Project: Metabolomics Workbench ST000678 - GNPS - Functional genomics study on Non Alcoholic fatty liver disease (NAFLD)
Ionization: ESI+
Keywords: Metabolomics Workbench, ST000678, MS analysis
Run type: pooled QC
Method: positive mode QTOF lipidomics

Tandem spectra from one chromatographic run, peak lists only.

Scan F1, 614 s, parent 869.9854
575.5047 ... 100 / 599.4988 ... 89 / 550.4814 ... 86 / 597.4761 ... 64 / 597.5045 ... 64 / 853.7095 ... 61 / 589.6061 ... 51 / 576.5057 ... 50 / 851.8639 ... 46 / 615.4901 ... 39 / 265.2711 ... 34 / 596.4562 ... 25 / 579.5359 ... 25 / 548.4731 ... 24 / 337.2820 ... 19 / 313.2715 ... 18 / 600.5081 ... 13

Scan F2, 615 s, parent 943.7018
88.1125 ... 100 / 943.7014 ... 57 / 89.1161 ... 10 / 632.5726 ... 5 / 940.8218 ... 4 / 940.8888 ... 4 / 926.7879 ... 4 / 89.0736 ... 3 / 884.7640 ... 3

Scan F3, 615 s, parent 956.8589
956.8582 ... 100 / 102.1284 ... 19 / 88.1128 ... 1 / 74.0971 ... 1

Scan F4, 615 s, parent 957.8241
102.1280 ... 100 / 103.1325 ... 10 / 103.0876 ... 7 / 939.9253 ... 6 / 601.5029 ... 5 / 599.4981 ... 5 / 88.1115 ... 4

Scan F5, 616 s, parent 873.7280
600.5058 ... 100 / 576.5053 ... 94 / 578.5209 ... 78 / 856.7452 ... 75 / 574.4904 ... 59 / 575.5024 ... 57 / 599.5028 ... 53 / 577.5179 ... 44 / 573.4874 ... 31 / 602.5216 ... 25 / 838.7361 ... 14 / 601.5182 ... 11 / 261.2214 ... 9 / 313.2732 ... 7 / 552.5057 ... 7 / 550.4888 ... 6 / 604.5359 ... 6 / 870.9808 ... 5

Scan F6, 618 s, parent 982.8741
982.8712 ... 100 / 102.1280 ... 17 / 601.5331 ... 1 / 965.6851 ... 1 / 796.7332 ... 1 / 504.1162 ... 1 / 283.0575 ... 1 / 577.5254 ... 1 / 954.7137 ... 1 / 922.6763 ... 1 / 550.4923 ... 1

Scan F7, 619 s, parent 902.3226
902.3229 ... 100 / 597.8643 ... 47 / 613.8920 ... 24 / 579.5193 ... 5 / 602.5157 ... 4 / 596.8542 ... 4 / 598.8616 ... 4 / 601.5112 ... 3 / 580.5297 ... 3 / 604.5379 ... 2 / 627.5344 ... 2 / 884.7639 ... 2 / 578.5085 ... 2 / 884.7952 ... 2 / 612.8820 ... 2 / 603.5161 ... 2 / 578.5333 ... 2 / 577.5116 ... 2

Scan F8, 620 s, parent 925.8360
908.7784 ... 100 / 652.5375 ... 68 / 626.5222 ... 68 / 578.5213 ... 40 / 628.5373 ... 36 / 604.5378 ... 35 / 576.5059 ... 33 / 625.5185 ... 32 / 651.5337 ... 29 / 577.5178 ... 26 / 602.5216 ... 23 / 575.5046 ... 20 / 627.5346 ... 19 / 603.5346 ... 19 / 601.5182 ... 12 / 313.2563 ... 11 / 890.7691 ... 9 / 339.2891 ... 7

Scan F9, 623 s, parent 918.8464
613.8900 ... 100 / 918.8435 ... 65 / 614.8940 ... 27 / 88.1128 ... 14 / 612.8839 ... 8

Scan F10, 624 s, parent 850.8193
577.5082 ... 100 / 576.5049 ... 80 / 553.5076 ... 44 / 552.5044 ... 43 / 551.4950 ... 39 / 550.4885 ... 25 / 575.5018 ... 24 / 579.5216 ... 21 / 578.5193 ... 17 / 549.4828 ... 10 / 605.5393 ... 8 / 604.5352 ... 5 / 833.7454 ... 5 / 548.4753 ... 3 / 848.0518 ... 2

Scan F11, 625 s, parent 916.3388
916.3362 ... 100 / 611.8766 ... 74 / 612.8829 ... 70 / 613.8891 ... 35 / 610.8714 ... 10 / 614.8936 ... 5

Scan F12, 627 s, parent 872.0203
599.4917 ... 100 / 574.4983 ... 93 / 575.5004 ... 91 / 854.7258 ... 62 / 598.4971 ... 58 / 576.5184 ... 57 / 854.7534 ... 54 / 601.5106 ... 45 / 600.5084 ... 39 / 572.5546 ... 35 / 550.4982 ... 28 / 589.5127 ... 26 / 573.4632 ... 25 / 551.5010 ... 25 / 574.5968 ... 19 / 573.4865 ... 19 / 572.4808 ... 19 / 550.4590 ... 19

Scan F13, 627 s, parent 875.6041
602.5222 ... 100 / 576.5062 ... 91 / 578.5209 ... 87 / 575.5033 ... 60 / 601.5186 ... 60 / 577.5184 ... 57 / 858.7625 ... 28 / 604.5381 ... 14 / 574.4900 ... 7 / 603.5341 ... 7 / 840.7491 ... 5 / 580.5370 ... 5 / 263.2371 ... 4 / 573.4836 ... 4 / 872.9872 ... 3 / 313.2729 ... 3 / 552.5071 ... 3 / 579.5336 ... 3

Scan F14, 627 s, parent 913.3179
913.3191 ... 100 / 609.8640 ... 27 / 608.8581 ... 23 / 610.8701 ... 22 / 611.8788 ... 14 / 612.8849 ... 9 / 894.8685 ... 4 / 613.8889 ... 3 / 607.8527 ... 2 / 591.5313 ... 2 / 894.8397 ... 2 / 895.8712 ... 2 / 614.6325 ... 2 / 603.5325 ... 1 / 601.5186 ... 1 / 264.2656 ... 1 / 895.8419 ... 1 / 599.5048 ... 1

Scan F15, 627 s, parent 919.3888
614.8940 ... 100 / 613.8901 ... 58 / 615.8979 ... 10 / 612.8848 ... 4

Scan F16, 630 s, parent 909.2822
909.2840 ... 100 / 905.7626 ... 38 / 607.8546 ... 8 / 605.8266 ... 8 / 905.7341 ... 8 / 579.5225 ... 7 / 606.8552 ... 6 / 102.1280 ... 6 / 609.8784 ... 5 / 610.8874 ... 5 / 604.8358 ... 4 / 430.0929 ... 4 / 625.5222 ... 3 / 608.8929 ... 3 / 604.8670 ... 3 / 603.5276 ... 3 / 651.5170 ... 3 / 623.5187 ... 3

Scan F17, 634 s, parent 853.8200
579.5269 ... 100 / 580.5297 ... 83 / 553.5083 ... 61 / 578.5222 ... 56 / 552.5035 ... 41 / 554.5111 ... 40 / 551.5004 ... 13 / 577.5198 ... 12 / 608.5602 ... 3 / 607.5562 ... 3 / 836.7910 ... 3 / 582.5505 ... 2 / 550.4913 ... 2

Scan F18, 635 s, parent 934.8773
934.8703 ... 100 / 102.1289 ... 20 / 917.7744 ... 3 / 577.5170 ... 2 / 916.8965 ... 2 / 74.0991 ... 2 / 899.7382 ... 2 / 88.1125 ... 1 / 649.5077 ... 1 / 630.5479 ... 1 / 885.8462 ... 1 / 931.9210 ... 1 / 650.6376 ... 1

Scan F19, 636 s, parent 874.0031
576.5154 ... 100 / 600.4975 ... 77 / 577.5222 ... 76 / 575.5094 ... 69 / 576.4943 ... 55 / 602.5219 ... 47 / 573.4930 ... 45 / 600.5177 ... 44 / 601.5352 ... 38 / 578.5231 ... 38 / 856.7517 ... 33 / 599.5119 ... 27 / 574.4844 ... 20 / 601.5073 ... 19 / 576.6265 ... 17 / 857.7300 ... 13 / 575.4755 ... 10 / 574.5094 ... 10

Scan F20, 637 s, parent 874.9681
601.5158 ... 100 / 575.5006 ... 95 / 577.5159 ... 88 / 857.7559 ... 14 / 603.5330 ... 12 / 573.4805 ... 3

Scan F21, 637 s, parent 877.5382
578.5199 ... 100 / 604.5364 ... 85 / 577.5171 ... 81 / 603.5329 ... 59 / 576.5062 ... 26 / 580.5363 ... 23 / 575.5021 ... 16 / 579.5328 ... 14 / 860.7750 ... 8 / 606.5505 ... 4 / 265.2519 ... 3 / 874.9915 ... 3 / 605.5485 ... 2

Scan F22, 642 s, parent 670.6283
371.3567 ... 100 / 372.3613 ... 94 / 670.6270 ... 81 / 370.3520 ... 56 / 373.3623 ... 26 / 369.3502 ... 15 / 190.1609 ... 3 / 234.2346 ... 3 / 176.1508 ... 3 / 260.2450 ... 3 / 162.1379 ... 3 / 216.1771 ... 2 / 136.1180 ... 2

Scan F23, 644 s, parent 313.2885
149.0230 ... 100 / 91.0536 ... 84 / 205.0829 ... 41 / 296.1982 ... 16 / 81.0713 ... 12 / 121.0310 ... 10 / 107.0869 ... 7 / 144.0216 ... 6 / 252.9723 ... 6 / 117.0718 ... 6 / 67.0569 ... 5 / 185.1326 ... 5 / 296.1842 ... 5 / 131.0910 ... 4 / 119.0863 ... 4 / 243.2057 ... 4 / 147.1166 ... 4 / 88.1106 ... 4

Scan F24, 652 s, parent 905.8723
606.5516 ... 100 / 604.5365 ... 81 / 605.5477 ... 52 / 603.5333 ... 43 / 608.5677 ... 22 / 607.5646 ... 11 / 632.5662 ... 11 / 578.5197 ... 6 / 888.8035 ... 5 / 631.5653 ... 4 / 576.5056 ... 4 / 575.4971 ... 3 / 577.5174 ... 3

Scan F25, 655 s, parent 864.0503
564.5407 ... 100 / 590.5567 ... 93 / 563.5385 ... 44 / 589.5497 ... 37 / 846.7933 ... 31 / 578.5209 ... 21 / 577.5103 ... 12 / 604.5294 ... 3 / 566.5553 ... 3 / 592.5567 ... 3

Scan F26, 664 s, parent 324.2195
324.2191 ... 100 / 149.0226 ... 46 / 279.1580 ... 40 / 205.0886 ... 27 / 279.1710 ... 7 / 223.1070 ... 4 / 121.0262 ... 3 / 86.0984 ... 3

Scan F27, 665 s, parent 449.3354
449.3379 ... 100 / 59.0618 ... 38 / 59.0692 ... 18

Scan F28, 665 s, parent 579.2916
301.1415 ... 100 / 579.2914 ... 21

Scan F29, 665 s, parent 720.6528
369.3498 ... 100 / 720.6627 ... 83 / 703.7216 ... 33 / 579.5430 ... 16 / 579.5223 ... 11 / 661.6096 ... 11 / 685.7264 ... 6 / 667.7045 ... 4 / 161.1338 ... 4 / 397.3730 ... 4 / 217.1994 ... 2 / 302.1511 ... 2 / 661.5696 ... 2

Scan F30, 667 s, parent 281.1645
151.0277 ... 100 / 150.0262 ... 76 / 149.0224 ... 52 / 281.1650 ... 24 / 207.0918 ... 23 / 206.0880 ... 7 / 121.0298 ... 5 / 122.0307 ... 3 / 123.0322 ... 3 / 205.0855 ... 3 / 93.0354 ... 2

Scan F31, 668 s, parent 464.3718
464.3768 ... 100 / 74.0975 ... 65 / 447.2542 ... 13 / 102.1332 ... 8 / 274.9596 ... 4 / 88.1116 ... 3 / 447.1125 ... 3 / 343.0277 ... 2

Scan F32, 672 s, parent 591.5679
591.5703 ... 100 / 574.3997 ... 12 / 111.1147 ... 2 / 247.2126 ... 1 / 57.0708 ... 1

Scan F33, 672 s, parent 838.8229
565.5487 ... 100 / 838.8214 ... 90 / 537.5194 ... 27 / 761.5120 ... 17 / 821.7690 ... 8 / 551.4893 ... 8 / 579.5322 ... 7 / 821.8278 ... 6 / 778.6075 ... 6 / 773.5494 ... 6 / 791.5504 ... 6 / 821.8018 ... 5 / 621.6223 ... 4 / 773.5165 ... 4 / 369.3603 ... 3 / 791.5633 ... 3 / 773.5862 ... 3 / 821.5953 ... 2

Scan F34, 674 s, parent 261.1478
98.9744 ... 100 / 159.9958 ... 67 / 141.0020 ... 47 / 142.0358 ... 38 / 99.9816 ... 38 / 158.9991 ... 36 / 139.9975 ... 34 / 201.0226 ... 24 / 159.0287 ... 22 / 159.0412 ... 22 / 124.0239 ... 19 / 113.0590 ... 18 / 200.0622 ... 16 / 184.1026 ... 8

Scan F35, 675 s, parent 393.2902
393.2922 ... 100 / 149.0229 ... 76 / 150.0270 ... 72 / 151.0288 ... 49 / 281.1642 ... 13 / 168.0374 ... 12 / 169.0357 ... 8 / 167.0353 ... 6 / 263.1539 ... 5 / 113.1335 ... 5 / 280.1578 ... 5 / 279.1658 ... 5 / 332.9565 ... 5 / 57.0713 ... 4 / 71.0875 ... 4 / 114.1323 ... 3 / 280.1788 ... 2 / 280.1710 ... 2

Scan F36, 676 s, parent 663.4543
663.4505 ... 100 / 495.2688 ... 18 / 607.3982 ... 17 / 551.3256 ... 14 / 607.3727 ... 9 / 369.3481 ... 5 / 439.2122 ... 4 / 439.1941 ... 2 / 646.4230 ... 1 / 383.1524 ... 1

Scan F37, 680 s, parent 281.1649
151.0273 ... 100 / 150.0259 ... 68 / 149.0232 ... 46 / 281.1656 ... 28 / 207.0912 ... 17 / 206.0885 ... 10 / 123.0349 ... 3 / 264.1476 ... 2 / 122.0299 ... 2 / 121.0262 ... 2

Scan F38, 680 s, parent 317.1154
317.1141 ... 100 / 282.2459 ... 7 / 88.1188 ... 5 / 98.9758 ... 3 / 199.9321 ... 3

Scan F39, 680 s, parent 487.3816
487.3780 ... 100 / 427.3508 ... 35 / 445.3693 ... 31 / 203.1039 ... 18 / 429.3753 ... 15 / 88.1126 ... 13 / 369.3484 ... 12 / 217.1264 ... 12 / 427.3670 ... 11 / 445.3899 ... 11 / 191.1073 ... 9 / 165.0984 ... 7 / 175.0724 ... 6 / 165.0851 ... 4 / 151.0730 ... 4 / 189.0948 ... 3 / 205.1152 ... 2

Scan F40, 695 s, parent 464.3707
464.3759 ... 100 / 74.0978 ... 42 / 447.1078 ... 5 / 341.0216 ... 4 / 88.1150 ... 3 / 382.3099 ... 3 / 447.4033 ... 2 / 102.1268 ... 2 / 177.1130 ... 2 / 447.4914 ... 1 / 404.0988 ... 1
